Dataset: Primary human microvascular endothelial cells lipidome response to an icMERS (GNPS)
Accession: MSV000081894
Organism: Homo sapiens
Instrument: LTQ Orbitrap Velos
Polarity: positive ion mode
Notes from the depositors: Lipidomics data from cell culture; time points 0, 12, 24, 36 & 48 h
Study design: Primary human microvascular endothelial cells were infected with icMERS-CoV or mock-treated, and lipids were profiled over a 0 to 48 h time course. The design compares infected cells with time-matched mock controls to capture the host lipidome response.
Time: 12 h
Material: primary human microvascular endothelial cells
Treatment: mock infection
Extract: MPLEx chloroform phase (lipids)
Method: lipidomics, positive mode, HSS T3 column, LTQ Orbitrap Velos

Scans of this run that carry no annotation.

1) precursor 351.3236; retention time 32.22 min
137.1318(100)  351.3217(98)  109.1005(84)  123.1162(83)  183.1371(78)  333.3137(59)  95.0848(57)  151.1474(48)  113.0590(44)  97.1004(38)

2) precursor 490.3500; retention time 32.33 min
378.1892(100)  377.1862(39)  434.2512(30)  322.1267(15)  321.1235(11)  252.1674(6)  234.1565(6)  233.1523(4)  235.1585(4)  433.2502(3)

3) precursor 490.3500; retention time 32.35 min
434.2791(100)  473.3563(99)  433.3530(17)  472.3131(11)  378.2526(7)  455.3436(6)  329.1974(5)  273.0224(4)

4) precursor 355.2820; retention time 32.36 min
337.3705(100)  299.2108(98)  243.2490(83)  131.0717(40)  233.2642(28)  113.1148(24)  267.2711(19)  242.2532(18)  309.3276(18)  281.2960(13)

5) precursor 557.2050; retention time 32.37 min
501.3105(100)  445.2483(50)  340.0047(10)  183.1733(10)  295.1438(7)  95.0847(6)  109.1002(5)  123.1165(3)

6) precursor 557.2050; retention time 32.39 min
501.3206(100)  540.2574(53)  539.6366(42)  339.9852(8)  183.1584(8)  538.5677(7)  548.7348(6)  445.3843(5)  521.5704(3)  270.3383(3)

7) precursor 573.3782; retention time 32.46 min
271.3182(100)  287.3130(100)  102.1267(85)  515.4453(65)  286.3076(53)  95.0849(48)  341.1563(47)  121.1008(44)  419.1962(43)  457.2800(42)

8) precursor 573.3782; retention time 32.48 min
555.4091(100)  554.5884(11)  515.3980(10)  287.2501(10)  286.3398(8)  556.5077(7)  461.3900(6)  517.4134(4)  513.4351(4)  537.4933(4)

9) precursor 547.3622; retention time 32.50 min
530.4299(100)  529.4893(53)  491.3675(13)  489.3874(13)  528.5286(7)  487.4453(6)  511.4657(6)  475.3646(5)  473.3542(4)  419.3918(3)

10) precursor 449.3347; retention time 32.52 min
431.3752(100)  391.3259(17)  393.0913(14)  413.3958(11)  389.4064(9)  432.2826(9)  165.1281(5)  151.1567(5)  109.1487(4)  137.1722(4)

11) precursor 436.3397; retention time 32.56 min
391.2645(100)  418.3522(18)  419.3090(7)  390.0035(3)

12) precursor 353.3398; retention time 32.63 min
335.3223(100)  317.3146(62)  191.1881(28)  149.0900(24)  336.3394(23)  109.0889(15)  123.0959(13)  111.1262(12)  125.0973(11)  137.1590(10)
